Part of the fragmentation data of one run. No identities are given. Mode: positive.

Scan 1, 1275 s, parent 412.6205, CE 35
• 112.8963(999)
• 113.8550(107)
• 114.8933(593)
• 149.9661(108)
• 149.9728(93)
• 149.9797(96)
• 149.9928(138)
• 149.9993(156)
• 176.8760(125)
• 211.1311(88)
• 233.2718(99)
• 380.4642(90)

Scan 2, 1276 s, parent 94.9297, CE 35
• 53.9978(999)
• 60.3648(484)
• 64.7562(496)
• 75.3847(442)
• 79.1588(497)
• 88.6446(507)

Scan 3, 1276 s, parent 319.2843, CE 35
• 59.0494(131)
• 73.9471(148)
• 94.9300(155)
• 112.8963(999)

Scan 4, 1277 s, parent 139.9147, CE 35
• 51.8794(772)
• 56.1242(725)
• 59.6419(999)
• 60.2145(773)
• 69.0337(876)
• 72.2540(803)
• 75.5141(822)
• 77.0672(816)
• 82.2766(856)
• 94.8022(897)
• 129.0162(862)

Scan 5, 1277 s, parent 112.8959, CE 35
• 54.3776(391)
• 57.4437(302)
• 69.1567(333)
• 74.5628(355)
• 90.4686(346)
• 94.0120(367)
• 112.8960(999)

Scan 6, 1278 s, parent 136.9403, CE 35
• 61.8871(854)
• 76.0895(883)
• 78.9579(999)

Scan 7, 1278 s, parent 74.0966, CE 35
• 53.2353(80)
• 74.0969(999)

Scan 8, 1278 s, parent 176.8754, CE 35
• 51.0907(225)
• 81.9687(243)
• 82.1252(251)
• 93.7150(251)
• 99.2191(223)
• 100.4235(235)
• 118.5758(213)
• 143.3221(243)
• 169.9926(231)
• 173.5345(335)
• 176.8759(999)

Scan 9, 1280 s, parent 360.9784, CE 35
• 88.0220(491)
• 94.9301(95)
• 104.0195(101)
• 104.8712(74)
• 112.8963(999)
• 116.0533(793)
• 118.0491(117)
• 129.8833(77)
• 231.9711(162)
• 291.3489(77)
• 317.7552(76)
• 332.9710(92)
• 360.9780(384)

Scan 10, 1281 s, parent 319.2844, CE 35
• 50.5547(102)
• 52.7262(96)
• 53.1928(109)
• 56.0607(110)
• 58.1906(106)
• 68.8308(98)
• 70.5368(90)
• 94.9298(135)
• 112.8963(999)
• 126.7565(103)
• 148.7289(109)

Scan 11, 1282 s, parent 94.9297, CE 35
• 53.9977(999)
• 57.0835(421)
• 66.9838(426)
• 79.0809(443)

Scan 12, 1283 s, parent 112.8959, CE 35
• 65.9892(361)
• 106.9847(310)
• 112.8961(999)

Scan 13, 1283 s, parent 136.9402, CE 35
• 50.7505(855)
• 53.2967(745)
• 62.8351(778)
• 74.6739(800)
• 77.4904(859)
• 91.0892(799)
• 91.4844(808)
• 125.1783(859)
• 125.8487(999)
• 131.8112(850)

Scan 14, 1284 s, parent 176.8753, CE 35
• 61.0358(469)
• 100.1400(471)
• 104.8857(484)
• 149.9785(487)
• 149.9922(606)
• 149.9990(555)
• 150.0057(616)
• 176.8762(999)

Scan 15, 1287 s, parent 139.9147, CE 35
• 54.5007(952)
• 55.3582(880)
• 57.7218(936)
• 63.1423(941)
• 66.9674(985)
• 71.2833(955)
• 79.7192(999)
• 82.9194(917)
• 85.8357(903)
• 133.3093(957)

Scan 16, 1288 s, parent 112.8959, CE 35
• 63.9256(208)
• 109.0532(221)
• 112.8961(999)

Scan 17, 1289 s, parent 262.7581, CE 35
• 59.0494(161)
• 97.0814(60)
• 112.8963(999)
• 114.8935(615)
• 165.0472(57)
• 189.0355(54)

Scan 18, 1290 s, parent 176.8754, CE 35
• 89.1070(234)
• 112.8970(356)
• 154.0315(324)
• 176.8757(999)

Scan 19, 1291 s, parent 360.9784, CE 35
• 59.9906(96)
• 63.8988(78)
• 71.0839(81)
• 83.0187(75)
• 88.0220(450)
• 94.9299(151)
• 112.8962(860)
• 116.0535(999)
• 138.1263(94)
• 218.1636(84)
• 219.0269(79)
• 231.9722(201)
• 249.3035(81)
• 288.6938(91)
• 301.3701(88)
• 360.9787(485)

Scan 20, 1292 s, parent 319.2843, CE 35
• 59.0495(213)
• 94.9299(145)
• 112.8963(999)
• 124.9817(105)
• 235.1514(111)
• 296.3192(119)

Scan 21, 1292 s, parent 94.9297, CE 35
• 51.0356(268)
• 53.9977(999)
• 94.9302(413)

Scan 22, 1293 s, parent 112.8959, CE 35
• 51.6031(320)
• 56.6304(267)
• 59.2116(302)
• 69.4479(297)
• 112.8961(999)

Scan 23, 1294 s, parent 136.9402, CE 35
• 81.0704(999)
• 91.0193(624)
• 96.0562(605)
• 115.8638(644)
• 126.8286(568)

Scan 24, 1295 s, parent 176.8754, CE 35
• 74.9488(338)
• 99.9867(374)
• 120.1077(353)
• 176.8759(999)

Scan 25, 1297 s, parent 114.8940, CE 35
• 55.0544(438)
• 69.0703(806)
• 79.0548(999)
• 96.0811(570)
• 114.8932(239)

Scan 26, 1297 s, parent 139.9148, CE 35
• 57.0051(450)
• 62.9011(376)
• 67.9377(437)
• 69.0338(999)
• 133.0123(420)

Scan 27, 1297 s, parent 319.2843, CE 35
• 59.0494(152)
• 94.9300(194)
• 112.8963(999)
• 113.9458(109)
• 175.8156(100)

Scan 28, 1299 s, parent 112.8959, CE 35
• 62.6705(242)
• 66.4039(256)
• 68.6481(259)
• 81.4226(257)
• 85.6549(277)
• 92.6295(313)
• 96.9450(272)
• 102.7197(232)
• 112.8961(999)

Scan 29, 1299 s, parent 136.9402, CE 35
• 50.9628(503)
• 56.0370(455)
• 71.9060(548)
• 81.0702(999)
• 109.0113(503)

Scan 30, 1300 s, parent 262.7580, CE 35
• 59.0494(118)
• 74.8758(52)
• 102.0785(53)
• 109.9391(45)
• 112.8963(999)
• 114.8936(525)
• 117.1482(49)
• 132.0282(54)

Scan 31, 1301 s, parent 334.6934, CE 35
• 55.9563(57)
• 82.0139(35)
• 86.1048(39)
• 112.8963(999)
• 113.0427(42)
• 113.1143(49)
• 167.7913(50)
• 194.1606(42)
• 198.0530(48)
• 199.1516(53)
• 300.1572(45)

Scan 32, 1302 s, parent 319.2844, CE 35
• 54.1359(89)
• 63.7450(123)
• 74.7234(97)
• 94.9300(115)
• 112.8963(999)
• 130.4200(113)
• 149.6545(119)
• 234.0285(100)

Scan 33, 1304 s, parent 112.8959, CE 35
• 93.9190(354)
• 106.9978(386)
• 112.8961(999)

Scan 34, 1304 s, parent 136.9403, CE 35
• 57.3421(812)
• 62.7427(753)
• 68.4879(873)
• 69.2150(842)
• 76.2035(801)
• 81.0702(999)
• 90.7774(783)
• 135.0563(802)

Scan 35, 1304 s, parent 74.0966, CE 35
• 74.0601(51)
• 74.0969(999)

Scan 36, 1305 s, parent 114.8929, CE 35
• 55.0545(326)
• 69.0703(999)
• 79.0547(971)
• 96.0812(393)
• 114.8935(253)

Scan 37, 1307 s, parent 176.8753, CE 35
• 111.0661(558)
• 134.0667(572)
• 161.9047(677)
• 176.8760(999)

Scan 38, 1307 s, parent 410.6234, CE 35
• 104.9252(69)
• 112.8963(999)
• 114.8936(218)
• 222.0641(65)
• 262.7588(104)
• 293.9838(70)
• 313.8859(68)
• 391.9920(66)

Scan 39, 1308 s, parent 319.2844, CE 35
• 59.0495(142)
• 86.0006(95)
• 94.9301(134)
• 112.8964(999)
• 143.9671(104)
• 264.9524(121)

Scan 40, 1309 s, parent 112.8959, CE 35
• 52.9021(323)
• 52.9461(324)
• 52.9995(262)
• 112.8961(999)

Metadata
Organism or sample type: Vibrio cholerae
Instrument: Thermo Fusion Orbitrap
Study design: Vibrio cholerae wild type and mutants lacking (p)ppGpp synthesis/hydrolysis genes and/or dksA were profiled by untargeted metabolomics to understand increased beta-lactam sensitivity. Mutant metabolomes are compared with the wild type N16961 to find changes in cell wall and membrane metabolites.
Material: bacterial cells
Method: hilic pos
Strain: N16961 background
This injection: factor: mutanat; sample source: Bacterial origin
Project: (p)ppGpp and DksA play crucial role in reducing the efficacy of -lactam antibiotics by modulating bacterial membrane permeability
